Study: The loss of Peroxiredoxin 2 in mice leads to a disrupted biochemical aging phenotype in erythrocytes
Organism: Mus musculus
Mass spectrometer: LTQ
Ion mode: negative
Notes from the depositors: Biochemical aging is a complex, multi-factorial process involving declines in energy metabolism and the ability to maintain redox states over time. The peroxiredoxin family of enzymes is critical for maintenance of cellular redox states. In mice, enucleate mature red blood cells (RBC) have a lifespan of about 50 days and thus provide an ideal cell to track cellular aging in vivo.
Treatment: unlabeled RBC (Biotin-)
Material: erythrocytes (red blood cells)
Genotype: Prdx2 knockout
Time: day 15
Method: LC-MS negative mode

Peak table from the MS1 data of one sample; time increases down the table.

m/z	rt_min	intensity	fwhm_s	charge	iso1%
561.9	3.12	1.3e3	4	-	-
400.3	3.12	1.3e3	1	-	-
304.0	3.12	5.7e3	3	-	-
303.3	3.12	5.0e3	2	-	-
218.1	3.12	2.4e3	5	-	-
260.1	3.12	1.4e3	5	-	-
363.2	3.12	1.4e3	9	-	-
592.7	3.12	1.3e3	3	-	-
287.7	3.13	1.3e4	2	-	-
305.7	3.13	1.0e4	1	1	15
289.8	3.13	9.1e3	2	1	27
509.0	3.13	8.6e3	3	1	23
325.8	3.13	6.7e3	3	-	-
511.0	3.13	6.1e3	2	-	-
289.2	3.13	4.5e3	3	-	-
507.0	3.13	4.5e3	3	1	26
144.3	3.13	4.1e3	17	-	-
278.2	3.13	4.0e3	4	-	-
484.1	3.13	3.9e3	3	-	-
489.5	3.13	3.7e3	5	1	26
326.9	3.13	2.9e3	4	-	-
301.1	3.13	2.5e3	16	-	-
771.8	3.13	1.8e3	2	1	21
775.8	3.13	1.7e3	2	1	75
344.9	3.13	1.6e3	5	-	-
327.9	3.14	4.9e3	4	-	-
773.7	3.14	3.1e3	2	-	-
647.3	3.15	7.3e3	2	1	34
385.2	3.15	5.9e3	3	1	21
188.2	3.15	3.0e3	5	-	-
192.2	3.15	2.6e3	3	-	-
302.0	3.15	2.0e3	6	-	-
338.5	3.15	1.6e3	4	-	-
339.5	3.15	1.4e3	7	-	-
428.9	3.15	1.4e3	8	-	-
409.5	3.16	1.7e3	4	-	-
330.0	3.16	1.5e3	4	-	-
264.3	3.16	1.7e3	10	-	-
362.2	3.16	1.6e3	2	-	-
250.5	3.17	3.1e3	2	-	-
337.5	3.17	1.4e3	5	-	-
350.9	3.18	1.6e3	3	-	-
462.2	3.19	1.2e4	2	-	-
330.5	3.19	3.0e3	2	-	-
372.8	3.19	2.4e3	5	-	-
464.3	3.19	1.7e3	3	-	-
590.4	3.19	1.3e3	3	-	-
401.1	3.20	1.5e3	3	-	-
273.0	3.20	1.5e3	8	-	-
356.5	3.21	1.8e3	5	-	-
313.4	3.21	1.4e3	6	-	-
294.3	3.22	1.3e3	2	-	-
339.1	3.22	2.0e3	4	-	-
400.8	3.22	1.7e3	2	-	-
367.5	3.22	1.5e3	2	-	-
385.1	3.23	2.5e3	2	-	-
691.5	3.24	5.5e3	1	-	-
316.5	3.24	2.8e3	10	-	-
266.5	3.24	2.4e3	6	-	-
468.3	3.24	1.3e3	10	-	-
443.1	3.24	1.3e3	4	-	-
440.0	3.25	1.3e3	8	-	-
197.0	3.26	6.6e3	3	-	-
424.6	3.26	1.4e3	5	-	-
202.3	3.26	4.1e3	3	-	-
416.6	3.26	1.6e3	3	-	-
260.2	3.26	1.5e3	3	-	-
344.9	3.27	1.7e3	10	-	-
446.1	3.27	1.6e3	3	-	-
644.2	3.27	1.4e3	5	-	-
482.6	3.27	1.4e3	9	-	-
258.3	3.28	1.8e3	5	-	-
339.3	3.28	1.6e3	6	-	-
513.2	3.28	1.5e3	3	-	-
329.9	3.28	1.3e3	7	-	-
240.1	3.29	8.7e3	2	-	-
526.2	3.29	1.7e3	4	-	-
400.3	3.29	1.6e3	3	-	-
417.0	3.29	1.3e3	9	-	-
373.0	3.29	4.3e3	3	-	-
326.4	3.29	1.6e3	6	-	-
366.8	3.29	1.4e3	8	-	-
370.9	3.29	1.3e3	6	-	-
373.6	3.30	1.8e3	14	-	-
356.8	3.31	2.4e3	11	-	-
456.2	3.31	1.9e3	2	-	-
361.1	3.31	1.8e3	4	-	-
397.0	3.31	1.4e3	5	-	-
735.5	3.32	4.3e3	2	1	40
360.8	3.32	3.1e3	2	-	-
342.9	3.32	1.5e3	5	-	-
263.1	3.32	1.7e3	16	-	-
458.0	3.33	1.4e3	6	-	-
432.7	3.33	1.4e3	2	-	-
208.1	3.35	8.3e3	2	-	-
331.0	3.35	3.7e3	3	-	-
327.1	3.35	2.6e3	4	-	-
372.2	3.35	1.6e3	7	-	-
329.5	3.35	1.3e3	4	-	-
440.6	3.35	2.2e3	7	-	-
498.5	3.35	1.5e3	2	1	49
347.3	3.35	1.4e3	2	-	-
252.1	3.36	8.7e3	2	-	-
316.8	3.36	3.0e3	3	-	-
156.3	3.36	2.6e3	3	-	-
418.2	3.36	2.1e3	6	-	-
354.7	3.36	1.3e3	4	-	-
142.3	3.37	5.1e3	2	-	-
356.5	3.37	2.5e3	3	-	-
488.8	3.37	1.3e3	11	-	-
399.2	3.38	1.6e3	5	-	-
286.8	3.38	1.6e3	4	-	-
258.5	3.38	1.4e3	5	-	-
474.7	3.38	1.3e3	5	-	-
779.4	3.39	4.4e3	2	1	43
333.6	3.39	2.1e3	8	-	-
435.5	3.39	1.4e3	5	-	-
456.6	3.40	2.0e3	4	-	-
417.7	3.40	1.7e3	9	-	-
505.9	3.40	1.3e3	5	-	-
308.4	3.40	1.3e3	9	-	-
313.2	3.41	6.2e3	3	1	26
144.4	3.41	4.8e3	7	-	-
327.1	3.41	2.2e3	27	-	-
416.7	3.41	1.7e3	3	-	-
348.7	3.41	1.4e3	4	-	-
325.0	3.41	1.4e3	7	-	-
523.4	3.41	1.3e3	5	-	-
479.9	3.41	1.3e3	7	-	-
432.2	3.42	1.1e4	2	1	21
433.3	3.42	3.7e3	4	-	-
240.2	3.42	2.5e3	5	-	-
396.4	3.42	1.5e3	10	-	-
478.4	3.42	1.4e3	5	-	-
338.2	3.42	1.4e3	7	-	-
501.6	3.42	1.4e3	4	-	-
250.2	3.43	1.9e3	9	-	-
156.3	3.43	1.8e3	3	-	-
343.0	3.43	1.8e3	3	-	-
454.4	3.43	1.7e3	2	-	-
527.0	3.43	1.3e3	3	-	-
300.8	3.44	3.3e3	8	-	-
315.3	3.44	2.2e3	4	-	-
490.8	3.44	1.4e3	2	-	-
237.2	3.45	1.9e3	3	-	-
434.9	3.45	1.6e3	6	-	-
539.6	3.45	1.3e3	8	-	-
456.1	3.45	2.9e3	3	1	40
522.3	3.45	1.6e3	3	-	-
344.6	3.45	1.5e3	4	-	-
463.9	3.45	1.5e3	8	-	-
154.2	3.46	4.5e3	3	-	-
823.6	3.47	3.0e3	2	-	-
350.5	3.47	2.8e3	10	-	-
338.6	3.47	1.7e3	3	-	-
475.6	3.47	1.4e3	3	-	-
400.3	3.48	1.4e3	10	-	-
328.1	3.48	2.6e3	4	-	-
481.7	3.48	1.6e3	3	-	-
345.0	3.48	1.5e3	7	-	-
609.7	3.48	1.4e3	1	1	54
524.4	3.48	1.3e3	5	-	-
286.9	3.49	1.8e3	5	-	-
267.0	3.50	3.4e3	6	-	-
272.5	3.50	1.9e3	11	-	-
884.3	3.50	1.8e3	3	1	52
431.4	3.50	1.3e3	2	-	-
316.6	3.51	2.6e3	11	-	-
294.2	3.51	1.7e3	3	-	-
249.1	3.51	1.6e3	7	-	-
309.2	3.51	1.6e3	10	-	-
492.0	3.51	1.5e3	9	-	-
493.4	3.51	1.4e3	2	-	-
377.0	3.51	1.3e3	6	-	-
402.7	3.51	1.3e3	15	-	-
313.2	3.52	3.7e3	3	-	-
314.4	3.52	1.7e3	5	-	-
144.4	3.53	9.3e3	17	-	-
487.7	3.53	1.4e3	4	-	-
392.5	3.54	1.5e3	9	-	-
382.8	3.54	1.3e3	4	-	-
228.3	3.54	4.1e3	8	-	-
441.3	3.54	3.3e3	2	-	-
953.4	3.54	2.4e3	1	1	53
476.3	3.54	1.5e3	2	-	-
202.2	3.55	3.6e3	3	-	-
247.0	3.55	1.9e3	4	-	-
329.6	3.55	1.9e3	12	-	-
326.3	3.55	1.8e3	10	-	-
302.7	3.55	1.7e3	5	-	-
365.3	3.56	1.9e3	15	-	-
240.2	3.56	1.6e3	2	-	-
458.3	3.56	1.3e3	10	-	-
273.0	3.57	2.1e3	4	-	-
418.6	3.57	1.7e3	12	-	-
339.4	3.57	1.6e3	8	-	-
354.4	3.57	1.5e3	4	-	-
356.8	3.57	2.4e3	16	-	-
450.8	3.57	1.4e3	4	-	-
122.4	3.58	1.4e4	3	-	-
